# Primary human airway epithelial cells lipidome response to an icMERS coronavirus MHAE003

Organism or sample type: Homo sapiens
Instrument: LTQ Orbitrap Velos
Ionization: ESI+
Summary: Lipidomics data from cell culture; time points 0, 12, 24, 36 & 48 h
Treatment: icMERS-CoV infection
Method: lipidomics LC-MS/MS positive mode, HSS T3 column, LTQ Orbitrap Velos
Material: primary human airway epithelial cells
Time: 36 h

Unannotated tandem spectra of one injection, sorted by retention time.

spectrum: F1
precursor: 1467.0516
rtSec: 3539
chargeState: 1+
mz: [524.5354, 528.4034, 677.6985, 719.9529, 720.8665, 721.9901, 746.8412, 747.8417, 761.2803, 775.8711, 788.9629, 789.8857, 812.9609, 1273.4907, 1365.4358, 1385.1597, 1407.5845, 1448.6924]
relInt: [97, 127, 128, 110, 999, 139, 991, 347, 101, 97, 153, 139, 149, 178, 164, 152, 214, 170]

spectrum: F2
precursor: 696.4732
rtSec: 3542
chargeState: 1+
mz: [370.9848, 440.5371, 551.7498, 576.7972, 584.5904, 585.9342, 606.8401, 620.7952, 622.8676, 623.6644, 638.8452, 639.9973, 640.7548, 661.9168, 664.8848, 678.2877, 679.0402, 679.7126]
relInt: [90, 93, 169, 100, 79, 69, 74, 81, 71, 360, 97, 134, 247, 86, 102, 367, 999, 744]

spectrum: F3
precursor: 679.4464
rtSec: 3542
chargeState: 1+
mz: [119.1216, 127.8378, 133.0484, 184.0726, 323.2562, 339.2880, 351.2942, 371.1810, 383.7529, 553.1777, 566.3454, 567.3484, 589.0780, 622.4121, 623.4109]
relInt: [44, 51, 51, 255, 113, 55, 53, 45, 54, 49, 436, 999, 52, 147, 888]

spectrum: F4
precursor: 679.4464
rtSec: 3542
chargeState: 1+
mz: [351.4090, 533.8158, 537.8535, 538.7559, 566.5992, 567.6346, 621.7021, 622.6620, 623.6725, 633.8633, 634.8349, 661.0850, 661.8699, 662.8604]
relInt: [26, 28, 23, 56, 61, 50, 108, 627, 999, 37, 28, 113, 132, 37]

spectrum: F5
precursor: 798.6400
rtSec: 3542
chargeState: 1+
mz: [184.0950, 185.1564, 508.5958, 655.8063, 656.8207, 657.7545, 658.4437, 739.7040]
relInt: [999, 28, 20, 62, 108, 833, 23, 20]

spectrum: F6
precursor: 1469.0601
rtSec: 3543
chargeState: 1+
mz: [390.4819, 561.1432, 601.1067, 702.8309, 740.8385, 741.7714, 747.9858, 752.9548, 766.7661, 779.6816, 814.9163, 1158.0403, 1191.4159, 1202.7759, 1236.7726, 1394.0079, 1416.8065, 1437.6676]
relInt: [323, 232, 247, 251, 437, 910, 752, 233, 211, 255, 425, 417, 231, 293, 260, 276, 999, 328]

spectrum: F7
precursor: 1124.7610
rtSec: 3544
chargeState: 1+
mz: [462.9555, 493.4276, 497.5840, 517.5934, 538.5736, 639.1001, 664.6174, 768.7880, 908.1711, 912.6509, 921.4789, 938.8582, 963.1476, 1064.7356, 1065.8395, 1097.3303, 1106.8295, 1108.3634]
relInt: [194, 237, 213, 199, 760, 231, 200, 350, 229, 193, 272, 246, 424, 418, 999, 243, 649, 485]

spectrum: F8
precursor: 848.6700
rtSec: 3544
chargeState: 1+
mz: [184.1293, 184.8394, 246.1485, 262.2734, 309.3741, 510.6682, 566.5469, 660.8003, 661.8302, 663.8130, 665.8816, 735.5873, 788.9141, 789.8975, 790.8760, 830.1991, 831.0094, 831.8048]
relInt: [999, 167, 40, 84, 222, 43, 109, 51, 69, 99, 62, 40, 77, 177, 488, 94, 433, 112]

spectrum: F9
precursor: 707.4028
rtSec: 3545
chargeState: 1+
mz: [184.1507, 322.1449, 323.1309, 441.4240, 467.4802, 555.7777, 569.7827, 587.8169, 588.7749, 609.7399, 610.7474, 651.6996, 652.7659, 662.8981, 663.7607, 689.1036, 690.5258, 691.5494]
relInt: [214, 409, 130, 130, 121, 33, 27, 250, 78, 378, 183, 168, 74, 46, 208, 98, 999, 811]

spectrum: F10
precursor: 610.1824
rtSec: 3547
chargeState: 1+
mz: [149.0448, 167.0553, 221.0841, 225.0428, 239.0947, 266.9982, 268.9781, 281.0510, 285.0095, 299.0616, 344.9763, 355.0697, 359.0291, 400.9846, 415.0364, 418.9953]
relInt: [228, 90, 329, 40, 220, 25, 24, 150, 504, 311, 80, 999, 21, 125, 92, 113]

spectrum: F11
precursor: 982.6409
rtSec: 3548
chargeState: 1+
mz: [103.8704, 106.9095, 127.9218, 127.9625, 134.8746, 166.9843, 184.0731, 283.2632, 284.2664, 311.2943, 312.2972, 331.2221, 469.4502, 534.8270, 574.1628, 656.8751, 776.8961, 930.3050]
relInt: [54, 52, 61, 49, 57, 52, 295, 999, 650, 996, 657, 49, 63, 52, 50, 64, 61, 58]

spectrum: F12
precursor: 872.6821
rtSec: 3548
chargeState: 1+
mz: [184.1564, 502.5746, 504.4391, 632.4592, 685.8768, 687.0486, 687.9012, 728.8307, 742.8015, 751.8911, 759.9609, 760.9543, 812.9583, 813.9341, 814.9825, 836.9189, 854.7213, 855.6321]
relInt: [133, 43, 35, 56, 55, 187, 999, 41, 40, 54, 69, 62, 64, 57, 485, 31, 161, 40]

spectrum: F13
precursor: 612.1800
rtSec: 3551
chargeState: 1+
mz: [149.0448, 221.0841, 223.0807, 239.0946, 281.0508, 283.0481, 285.0095, 286.0098, 287.0065, 299.0615, 300.0621, 301.0585, 355.0697, 356.0703, 357.0674, 402.9822, 417.0344, 420.9925]
relInt: [272, 307, 117, 201, 113, 89, 293, 131, 226, 210, 91, 157, 733, 501, 999, 116, 134, 109]

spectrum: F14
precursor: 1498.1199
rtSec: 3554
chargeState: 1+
mz: [364.3058, 587.8405, 629.7915, 630.4962, 710.8317, 728.0215, 728.8118, 769.5524, 770.7555, 993.2283, 1019.0999]
relInt: [52, 23, 993, 45, 27, 38, 434, 39, 999, 78, 85]

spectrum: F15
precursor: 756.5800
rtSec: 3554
mz: [115.0617, 146.9836, 179.0564, 184.0728, 190.8570, 281.0995, 365.3039, 366.3078, 367.3110, 390.2751, 391.2804, 392.2804, 436.0482, 486.2870, 573.4855, 593.5850, 643.9619, 697.5106]
relInt: [30, 46, 29, 547, 27, 28, 483, 999, 534, 85, 114, 101, 37, 36, 34, 28, 29, 40]

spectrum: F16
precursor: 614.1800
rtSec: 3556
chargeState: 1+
mz: [149.0446, 151.0413, 221.0839, 222.0846, 223.0807, 239.0947, 241.0910, 283.0482, 285.0090, 286.0092, 287.0064, 288.0068, 301.0584, 355.0692, 356.0697, 357.0672, 358.0677, 359.0651]
relInt: [202, 121, 189, 107, 214, 112, 135, 103, 137, 117, 307, 102, 224, 201, 277, 999, 495, 559]

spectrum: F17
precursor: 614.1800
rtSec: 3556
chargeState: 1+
mz: [221.2020, 222.1837, 223.1969, 269.1580, 282.2096, 283.2253, 355.2756, 356.2589, 357.2334, 358.2183, 359.2339, 373.2941, 374.2466, 375.3570, 580.3068, 581.3541, 596.5339, 597.3190]
relInt: [31, 24, 43, 24, 22, 64, 217, 367, 999, 589, 544, 43, 33, 31, 40, 82, 53, 57]

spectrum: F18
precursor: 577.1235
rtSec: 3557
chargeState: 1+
mz: [221.2205, 281.1404, 355.2042, 370.7089, 415.1888, 489.3386, 501.7264, 519.7804, 520.7454, 521.6598, 531.7289, 540.7074, 541.8719, 546.8188, 549.8967, 558.7230, 559.7373, 560.6725]
relInt: [294, 241, 429, 46, 245, 172, 39, 48, 48, 143, 41, 50, 44, 73, 37, 781, 999, 66]

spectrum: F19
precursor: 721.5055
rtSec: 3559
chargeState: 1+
mz: [184.1861, 185.1194, 440.4849, 579.8585, 580.7959, 581.7664, 607.7311, 663.6068, 664.4475, 665.8479, 669.7659, 675.0427, 677.8126, 679.0040, 703.8783, 704.9709, 705.8639, 713.7831]
relInt: [999, 246, 30, 123, 676, 301, 98, 797, 83, 58, 40, 31, 53, 33, 29, 86, 76, 36]

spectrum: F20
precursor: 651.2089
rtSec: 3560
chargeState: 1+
mz: [323.3262, 351.4278, 520.6669, 565.6935, 567.6512, 591.7949, 593.1188, 594.5932, 595.5821, 605.8701, 614.8077, 615.7558, 619.6759, 620.9258, 623.8282, 632.9271, 633.7719, 634.6585]
relInt: [69, 65, 63, 97, 65, 271, 104, 314, 505, 67, 67, 129, 124, 106, 80, 999, 836, 90]

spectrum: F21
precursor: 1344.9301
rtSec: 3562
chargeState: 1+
mz: [270.7889, 328.2804, 585.4637, 718.9982, 726.7328, 777.9547, 851.7297, 892.5524, 928.1666, 997.4103, 1137.3298, 1202.2374, 1205.5787, 1273.4348, 1277.6854, 1330.0909, 1336.8933, 1339.9025]
relInt: [223, 314, 233, 463, 288, 343, 303, 488, 531, 253, 240, 239, 255, 334, 467, 270, 999, 408]

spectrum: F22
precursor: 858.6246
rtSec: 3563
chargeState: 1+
mz: [195.1196, 196.2205, 197.1379, 246.1356, 673.8927, 717.3171]
relInt: [191, 999, 25, 162, 78, 27]

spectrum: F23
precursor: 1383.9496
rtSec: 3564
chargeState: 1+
mz: [352.7161, 477.0554, 516.2849, 681.5009, 702.5240, 710.7566, 743.1533, 815.0447, 816.0902, 837.6969, 853.3025, 883.0430, 927.2114, 1122.4852, 1200.4720, 1202.0104, 1309.0924, 1325.6309]
relInt: [298, 361, 269, 285, 274, 394, 639, 999, 632, 275, 388, 371, 438, 313, 493, 614, 407, 399]

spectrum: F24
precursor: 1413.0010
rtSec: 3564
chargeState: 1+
mz: [332.7777, 432.3721, 541.5352, 686.0411, 710.5612, 777.2126, 812.4155, 826.8795, 884.1559, 1019.2947, 1172.4851, 1213.6202, 1236.5638, 1276.0267, 1283.3068, 1328.0552, 1387.7548, 1392.9075]
relInt: [291, 378, 393, 436, 296, 356, 384, 505, 379, 410, 472, 401, 286, 582, 443, 739, 307, 999]

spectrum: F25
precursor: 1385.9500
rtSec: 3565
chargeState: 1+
mz: [286.1940, 396.4634, 527.6301, 624.5935, 635.8327, 832.6154, 864.7988, 920.8112, 943.7986, 962.0078, 1216.9827, 1228.7378, 1253.5234, 1263.1565, 1295.0416, 1297.5792, 1318.0963, 1344.1002]
relInt: [373, 386, 547, 465, 478, 409, 528, 364, 588, 359, 686, 470, 999, 556, 366, 615, 394, 363]

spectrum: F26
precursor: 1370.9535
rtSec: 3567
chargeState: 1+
mz: [341.6561, 484.5639, 522.4569, 575.2767, 645.9004, 730.7745, 732.2706, 786.8091, 823.2814, 850.7842, 865.0586, 942.2267, 1106.5847, 1150.8185, 1255.3555, 1324.3892, 1327.5597, 1334.0142]
relInt: [92, 145, 94, 110, 81, 76, 88, 136, 82, 163, 130, 85, 84, 106, 102, 999, 448, 100]

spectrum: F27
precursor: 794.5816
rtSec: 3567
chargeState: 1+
mz: [162.9168, 184.1333, 422.0967, 481.9318, 510.4802, 578.0547, 602.4532, 609.8486, 613.2275, 653.7844, 663.7965, 667.8704, 735.2111, 735.8828, 745.9838, 751.7781, 759.9957, 776.6592]
relInt: [115, 279, 94, 129, 117, 184, 96, 118, 135, 876, 351, 138, 249, 999, 92, 415, 113, 334]

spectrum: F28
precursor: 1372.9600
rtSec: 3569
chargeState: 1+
mz: [498.2176, 552.5279, 556.5273, 632.6052, 725.4575, 788.9679, 790.0090, 1075.9760, 1137.3167, 1150.6238, 1165.8394, 1218.0930, 1224.9136, 1250.0930, 1251.4749, 1269.6190, 1294.3667, 1305.8575]
relInt: [193, 84, 89, 95, 81, 999, 848, 198, 125, 136, 82, 99, 217, 104, 133, 148, 139, 84]

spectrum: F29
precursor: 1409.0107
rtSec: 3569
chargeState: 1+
mz: [265.9089, 420.1482, 440.8282, 458.7050, 467.2369, 488.0886, 553.6348, 721.3738, 826.3833, 952.1335, 1027.3490, 1030.4801, 1090.9318, 1151.5739, 1155.3171, 1376.3921, 1391.9143, 1396.3872]
relInt: [325, 364, 307, 370, 376, 440, 288, 595, 999, 608, 308, 309, 372, 463, 362, 300, 627, 326]

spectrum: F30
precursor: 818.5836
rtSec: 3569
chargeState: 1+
mz: [156.1382, 184.0731, 185.0769, 186.0775, 495.2486]
relInt: [999, 251, 92, 103, 45]

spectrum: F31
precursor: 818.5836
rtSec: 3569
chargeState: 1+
mz: [184.2307, 185.1410, 607.5330, 632.8895, 633.8206, 634.8511, 663.6781, 664.3770, 677.8873, 687.9811, 759.8217, 761.8446, 775.7579]
relInt: [149, 68, 69, 41, 999, 26, 939, 37, 43, 26, 35, 26, 81]

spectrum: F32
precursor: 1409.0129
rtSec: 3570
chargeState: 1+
mz: [330.7018, 600.6759, 686.3531, 765.6138, 769.6104, 797.1360, 828.5807, 906.6901, 941.6168, 972.4747, 1007.4783, 1049.7715, 1073.9446, 1116.3716, 1203.8359, 1336.2418, 1342.9310, 1385.1593]
relInt: [219, 314, 202, 255, 189, 528, 278, 201, 205, 379, 269, 264, 317, 180, 373, 173, 211, 999]

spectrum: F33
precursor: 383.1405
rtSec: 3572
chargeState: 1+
mz: [327.2610, 327.9521]
relInt: [999, 117]

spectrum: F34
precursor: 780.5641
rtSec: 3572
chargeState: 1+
mz: [361.4077, 389.4235, 392.4370, 393.4238, 418.5084, 419.5122, 420.4760, 613.9508, 638.9531, 639.7806, 663.7295, 664.8655, 665.6823, 721.8635, 722.7462, 745.7931, 762.1976, 762.8782]
relInt: [68, 117, 423, 88, 232, 236, 244, 77, 75, 999, 151, 85, 117, 115, 190, 63, 223, 250]

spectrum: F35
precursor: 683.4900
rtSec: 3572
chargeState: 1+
mz: [179.9246, 255.9231, 271.8342, 277.1279, 295.1786, 339.9733, 344.1695, 377.9005, 391.7678, 396.7701, 419.1382, 473.5373, 496.2736, 518.0663, 566.6049, 590.5069, 659.9379, 660.5670]
relInt: [420, 638, 999, 494, 707, 485, 446, 805, 397, 428, 547, 669, 698, 463, 986, 407, 465, 685]

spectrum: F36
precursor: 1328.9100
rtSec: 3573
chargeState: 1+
mz: [440.3462, 495.4628, 552.5792, 553.6107, 574.3710, 608.6459, 609.5057, 610.5316, 663.9180, 664.7399, 665.7551, 666.5819, 683.4539, 790.8510, 843.6537, 1136.2429, 1245.6381, 1291.1219]
relInt: [108, 159, 264, 145, 131, 537, 198, 128, 424, 999, 433, 239, 105, 94, 113, 547, 103, 94]

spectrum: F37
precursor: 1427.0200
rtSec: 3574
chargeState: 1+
mz: [320.9112, 539.7145, 646.1909, 662.5382, 744.7606, 788.4585, 809.0730, 843.9652, 856.6416, 859.7943, 948.9827, 984.1478, 1037.7014, 1074.0732, 1233.9026, 1263.9382, 1271.5382, 1397.7616]
relInt: [542, 457, 730, 495, 395, 587, 629, 431, 510, 464, 845, 620, 385, 999, 386, 458, 682, 423]

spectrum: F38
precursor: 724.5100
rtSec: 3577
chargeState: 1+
mz: [184.1906, 341.3997, 423.1036, 516.9208, 543.6370, 601.9671, 605.9210, 631.1928, 660.8713, 663.7057, 664.7759, 665.6921, 667.8311, 669.0446, 681.7758, 706.0198, 707.0277, 715.8790]
relInt: [51, 47, 50, 52, 86, 134, 66, 50, 66, 581, 835, 921, 131, 105, 999, 143, 338, 91]

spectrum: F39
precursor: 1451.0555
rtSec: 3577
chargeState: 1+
mz: [464.7010, 606.0464, 606.9659, 608.8550, 657.8223, 705.1409, 711.7220, 724.6281, 747.9775, 750.0732, 930.3174, 1086.5049, 1095.1461, 1142.2019, 1185.0085, 1328.7181, 1351.3093, 1391.1982]
relInt: [449, 659, 417, 492, 413, 443, 317, 768, 999, 591, 676, 340, 453, 414, 496, 367, 333, 396]

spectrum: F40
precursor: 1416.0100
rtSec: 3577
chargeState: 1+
mz: [412.3468, 492.6869, 599.3022, 810.5189, 919.2163, 949.5631, 965.9565, 1012.5066, 1034.5369, 1056.6678, 1092.9064, 1120.2554, 1215.1144, 1255.0714, 1319.2844, 1367.1167, 1381.0223, 1404.0876]
relInt: [268, 468, 371, 283, 450, 452, 309, 339, 999, 418, 326, 529, 287, 326, 425, 932, 930, 289]

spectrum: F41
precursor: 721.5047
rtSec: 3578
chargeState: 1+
mz: [184.1062, 185.0833, 190.0100, 201.0209, 249.8830, 257.0983, 323.1184, 362.4274, 408.5034, 414.1463, 425.8476, 466.8008, 576.3151, 580.9102, 634.9615, 664.7379, 705.1653, 709.7391]
relInt: [999, 209, 94, 75, 121, 88, 86, 118, 93, 88, 83, 77, 91, 176, 80, 398, 307, 87]

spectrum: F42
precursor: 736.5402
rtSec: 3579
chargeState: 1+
mz: [160.8180, 176.8309, 183.1227, 184.0729, 185.0766, 186.0764, 266.2834, 274.0307, 292.2995, 293.0660, 320.3304, 364.1468, 386.2331, 440.1754, 495.2534, 630.0618, 635.9644, 641.5819]
relInt: [26, 23, 23, 420, 83, 63, 431, 27, 999, 26, 30, 30, 24, 34, 77, 25, 24, 26]

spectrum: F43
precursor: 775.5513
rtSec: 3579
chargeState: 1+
mz: [95.0856, 120.9661, 124.9996, 164.0083, 184.0732, 255.2315, 283.2627, 311.2947]
relInt: [34, 78, 39, 63, 999, 170, 230, 172]

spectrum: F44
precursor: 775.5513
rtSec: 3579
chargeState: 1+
mz: [184.1178, 284.0773, 412.4245, 578.0779, 591.7285, 607.8269, 613.7775, 633.8827, 634.7668, 635.8342, 653.7360, 663.7620, 733.7336, 734.8313, 758.9489, 759.9346]
relInt: [310, 29, 70, 23, 154, 24, 32, 77, 77, 252, 62, 280, 999, 28, 35, 34]

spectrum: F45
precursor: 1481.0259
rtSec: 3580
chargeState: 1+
mz: [302.7454, 738.7496, 746.9072, 754.8284, 852.3531, 890.4692, 892.5586, 922.2146, 966.3977, 970.9757, 999.6396, 1004.5092, 1009.5912, 1268.4467, 1412.2677, 1419.7637, 1453.3998, 1472.0890]
relInt: [164, 188, 497, 200, 164, 197, 184, 179, 213, 165, 402, 211, 180, 201, 158, 196, 999, 181]

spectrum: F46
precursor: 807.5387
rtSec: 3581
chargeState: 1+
mz: [216.1768, 237.2920, 457.5476, 483.5007, 531.6913, 561.7224, 567.8156, 661.1909, 664.7104, 666.0100, 666.7921, 684.4299, 748.8657, 749.9630, 751.7313, 758.6007, 775.8574, 790.0050]
relInt: [42, 34, 59, 30, 32, 44, 41, 38, 107, 113, 999, 29, 34, 30, 39, 101, 37, 51]

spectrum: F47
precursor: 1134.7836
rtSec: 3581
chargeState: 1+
mz: [327.0157, 362.1547, 435.9848, 499.3793, 549.9897, 577.4525, 630.3623, 646.9734, 650.4794, 658.1984, 744.8341, 755.6635, 768.5190, 952.6317, 1002.0769, 1023.2168, 1067.2449, 1117.2625]
relInt: [176, 171, 502, 164, 390, 196, 529, 999, 191, 351, 200, 199, 452, 193, 207, 311, 169, 397]

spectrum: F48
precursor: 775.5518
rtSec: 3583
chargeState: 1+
mz: [95.0850, 113.1072, 171.1783, 183.9161, 184.0730, 185.0764, 186.0771, 417.8109, 438.2013, 497.2527, 546.1484, 551.3087, 569.9280, 576.1044, 608.2028, 608.3865, 634.5735, 757.1823]
relInt: [23, 53, 24, 22, 999, 195, 103, 21, 22, 28, 23, 40, 23, 24, 22, 31, 162, 20]

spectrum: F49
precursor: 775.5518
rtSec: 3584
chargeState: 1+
mz: [184.1539, 606.8125, 632.8834, 633.8422, 634.8365, 635.7157, 663.7004, 732.8889, 756.9230]
relInt: [136, 21, 228, 236, 999, 28, 28, 24, 22]

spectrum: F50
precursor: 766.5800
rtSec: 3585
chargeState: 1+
mz: [363.4418, 390.4062, 403.4603, 404.4552, 418.4895, 585.8392, 586.9366, 603.8541, 604.9099, 606.8495, 625.6675, 663.7351, 664.7800, 665.7706, 707.8296, 710.9622, 723.7377, 748.8876]
relInt: [177, 586, 131, 999, 189, 200, 468, 95, 123, 101, 324, 447, 93, 82, 399, 103, 96, 599]

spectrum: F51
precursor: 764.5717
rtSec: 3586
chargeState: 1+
mz: [184.2167, 185.2109, 240.8734, 324.1511, 436.2584, 579.8768, 584.7970, 602.8756, 608.8177, 641.0576, 663.7848, 664.6885, 665.6764, 701.8173, 706.9105, 722.2439, 728.0170, 747.1749]
relInt: [744, 155, 62, 58, 54, 300, 532, 172, 53, 52, 426, 399, 999, 158, 82, 54, 97, 94]

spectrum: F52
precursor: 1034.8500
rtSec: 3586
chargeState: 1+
mz: [309.2704, 354.7321, 373.4142, 471.6548, 664.8466, 666.2534, 686.8117, 795.1089, 798.0054, 854.9220, 872.0725, 890.0065, 902.4716, 922.9845, 979.4989, 989.2965, 1000.2118, 1017.4419]
relInt: [420, 384, 272, 337, 777, 401, 242, 351, 240, 276, 395, 246, 242, 999, 233, 646, 294, 851]

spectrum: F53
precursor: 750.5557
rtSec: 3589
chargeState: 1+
mz: [349.0276, 390.2695, 393.3614, 474.3802, 498.0335, 526.0031, 548.6923, 606.8917, 607.8167, 609.0807, 609.8510, 626.9354, 627.8023, 649.9341, 663.6083, 665.0651, 698.0082, 707.8470]
relInt: [91, 87, 108, 80, 70, 73, 166, 77, 602, 278, 650, 139, 127, 176, 999, 84, 154, 191]

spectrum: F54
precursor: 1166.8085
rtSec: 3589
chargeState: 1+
mz: [485.7508, 538.5966, 584.8488, 605.1378, 627.8510, 662.9531, 681.0360, 712.0123, 785.9325, 798.0300, 843.2102, 1005.0277, 1039.7751, 1046.2245, 1055.6362, 1123.4818, 1133.8899, 1149.1948]
relInt: [220, 262, 221, 292, 257, 313, 260, 195, 198, 272, 393, 999, 243, 206, 196, 218, 206, 536]

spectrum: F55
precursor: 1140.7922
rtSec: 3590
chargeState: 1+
mz: [339.4043, 423.1963, 512.5582, 557.9590, 655.1165, 688.2239, 696.1487, 816.9850, 827.0659, 859.1505, 898.5139, 955.0913, 969.8296, 979.2344, 1081.9993, 1105.6121, 1122.3436, 1123.1069]
relInt: [700, 310, 406, 655, 777, 325, 374, 508, 404, 379, 823, 430, 308, 999, 925, 333, 442, 809]

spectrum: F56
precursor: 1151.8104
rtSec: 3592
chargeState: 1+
mz: [301.2822, 309.3314, 424.9583, 426.0893, 428.3965, 469.5666, 648.9923, 706.6064, 753.8031, 810.9545, 828.3579, 877.3306, 948.4032, 976.5630, 1040.3143, 1050.0118, 1055.4780, 1135.1523]
relInt: [456, 502, 433, 430, 615, 454, 876, 516, 581, 459, 768, 753, 434, 541, 462, 469, 428, 999]

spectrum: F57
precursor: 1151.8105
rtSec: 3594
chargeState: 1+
mz: [417.8209, 443.5006, 471.7253, 495.1880, 522.1843, 539.4868, 574.4238, 582.8333, 687.0386, 769.0797, 821.2085, 827.6658, 844.7809, 990.0177, 1034.7039, 1112.6394, 1120.3525, 1134.1422]
relInt: [579, 536, 373, 416, 741, 438, 399, 363, 374, 472, 451, 540, 389, 460, 633, 426, 999, 539]

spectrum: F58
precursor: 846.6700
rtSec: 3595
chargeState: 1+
mz: [184.2067, 591.9036, 659.8137, 660.9096, 661.8239, 662.8555, 705.9408, 787.9659, 788.9114, 814.9683, 828.9067, 829.9623]
relInt: [47, 26, 102, 186, 999, 44, 31, 32, 93, 23, 133, 22]

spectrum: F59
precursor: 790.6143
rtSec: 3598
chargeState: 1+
mz: [124.9996, 184.0730, 185.0766, 186.0774, 187.0819, 264.2680]
relInt: [64, 999, 301, 237, 23, 43]

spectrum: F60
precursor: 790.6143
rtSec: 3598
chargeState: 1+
mz: [184.1190, 185.1037, 186.1142, 605.7847, 606.7372, 607.6898, 611.8729, 629.7651, 773.8640]
relInt: [136, 73, 60, 123, 999, 23, 65, 23, 21]

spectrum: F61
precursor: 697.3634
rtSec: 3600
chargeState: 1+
mz: [323.3860, 340.0993, 566.8092, 679.0663, 680.3887]
relInt: [999, 241, 33, 101, 840]

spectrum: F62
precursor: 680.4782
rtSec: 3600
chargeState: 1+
mz: [579.1609, 617.9113, 624.6524, 644.2886, 644.9619, 646.0359, 661.9098, 662.9255, 663.7946]
relInt: [34, 31, 98, 21, 94, 21, 73, 999, 169]

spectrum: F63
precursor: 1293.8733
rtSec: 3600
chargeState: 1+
mz: [299.9299, 411.3056, 494.5241, 513.5181, 538.1195, 558.1171, 623.7707, 632.2987, 709.1252, 763.7294, 815.0242, 944.8094, 1133.1342, 1135.8234, 1182.1782, 1195.4978, 1220.2186, 1269.1647]
relInt: [374, 476, 454, 433, 370, 450, 413, 375, 623, 483, 837, 402, 999, 539, 381, 398, 683, 956]

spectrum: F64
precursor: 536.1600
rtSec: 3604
mz: [281.2281, 461.6766, 475.6576, 477.7124, 478.7142, 480.7014, 491.6641, 493.6771, 499.7296, 500.8515, 503.3176, 506.7827, 508.7692, 509.4007, 517.7350, 519.1005, 519.8610]
relInt: [139, 24, 33, 48, 73, 33, 22, 48, 88, 29, 290, 27, 561, 25, 829, 999, 45]

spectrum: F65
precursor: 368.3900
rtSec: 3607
mz: [111.1531, 137.1824, 145.1662, 154.1817, 160.1838, 216.0942, 268.3120, 285.6962, 327.3748, 339.7260, 361.0209]
relInt: [608, 729, 626, 312, 498, 346, 586, 353, 353, 999, 344]

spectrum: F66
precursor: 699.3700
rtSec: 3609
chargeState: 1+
mz: [326.3195, 340.2299, 341.1868, 342.1908, 568.8494, 680.1922, 681.5162, 682.4941]
relInt: [24, 79, 37, 108, 114, 62, 352, 999]

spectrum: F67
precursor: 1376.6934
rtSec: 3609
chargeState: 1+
mz: [281.2683, 293.8774, 408.3823, 488.8546, 521.5035, 683.2123, 937.7229, 1097.6233, 1105.1710, 1130.1324, 1213.8503, 1229.6381, 1238.7550, 1245.8430, 1292.5988, 1331.5552, 1358.7271, 1364.6143]
relInt: [767, 377, 441, 385, 376, 409, 432, 407, 999, 421, 461, 595, 599, 969, 515, 565, 530, 508]

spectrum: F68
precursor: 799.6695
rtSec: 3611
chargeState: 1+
mz: [184.1506, 185.0450, 185.8433, 658.9254, 659.8865, 782.9628]
relInt: [999, 198, 29, 21, 272, 239]

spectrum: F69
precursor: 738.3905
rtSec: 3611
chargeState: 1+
mz: [266.2836, 267.2872, 268.2902, 294.3159, 295.3184]
relInt: [999, 766, 88, 21, 32]

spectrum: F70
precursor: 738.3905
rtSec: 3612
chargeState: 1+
mz: [421.5140, 482.6770, 498.5657, 583.8130, 607.0914, 663.7100, 665.7971, 681.8983, 682.8405, 694.8060, 695.7798, 710.8956, 720.0029, 720.9713, 721.8878]
relInt: [142, 122, 121, 210, 127, 999, 117, 268, 306, 429, 838, 150, 206, 628, 179]

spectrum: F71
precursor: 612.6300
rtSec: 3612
mz: [356.4247, 408.6961, 436.6818, 450.7268, 454.6536, 464.8084, 468.6981, 478.7393, 482.7685, 492.7847, 496.6931, 510.7151, 524.6888, 538.7328, 552.7433, 556.6014, 594.8271, 595.7623]
relInt: [35, 53, 43, 62, 126, 57, 181, 63, 130, 36, 152, 198, 165, 141, 67, 71, 999, 47]

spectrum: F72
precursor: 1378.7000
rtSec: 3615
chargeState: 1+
mz: [429.7698, 710.2584, 750.4478, 783.0193, 793.7068, 812.9635, 841.0497, 944.0972, 995.6653, 1016.4623, 1151.0930, 1168.2291, 1190.6927, 1247.5653, 1282.8875, 1337.4734, 1345.6946, 1362.6921]
relInt: [288, 391, 645, 318, 482, 493, 481, 284, 320, 426, 289, 417, 999, 603, 470, 653, 271, 309]

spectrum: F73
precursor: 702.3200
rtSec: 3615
mz: [339.4152, 364.3849, 365.2711, 390.4128, 392.4336, 645.5586, 683.7794, 684.7713]
relInt: [263, 999, 36, 93, 51, 29, 35, 188]

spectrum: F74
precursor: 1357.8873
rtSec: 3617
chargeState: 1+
mz: [573.7011, 598.8627, 690.4891, 745.2295, 754.8015, 773.9420, 786.2023, 788.9635, 789.9559, 842.8032, 856.6606, 993.0531, 1028.8971, 1092.4489, 1112.3951, 1203.4138, 1339.7181, 1347.6866]
relInt: [266, 132, 143, 123, 266, 144, 150, 753, 999, 346, 124, 217, 133, 186, 121, 142, 351, 173]
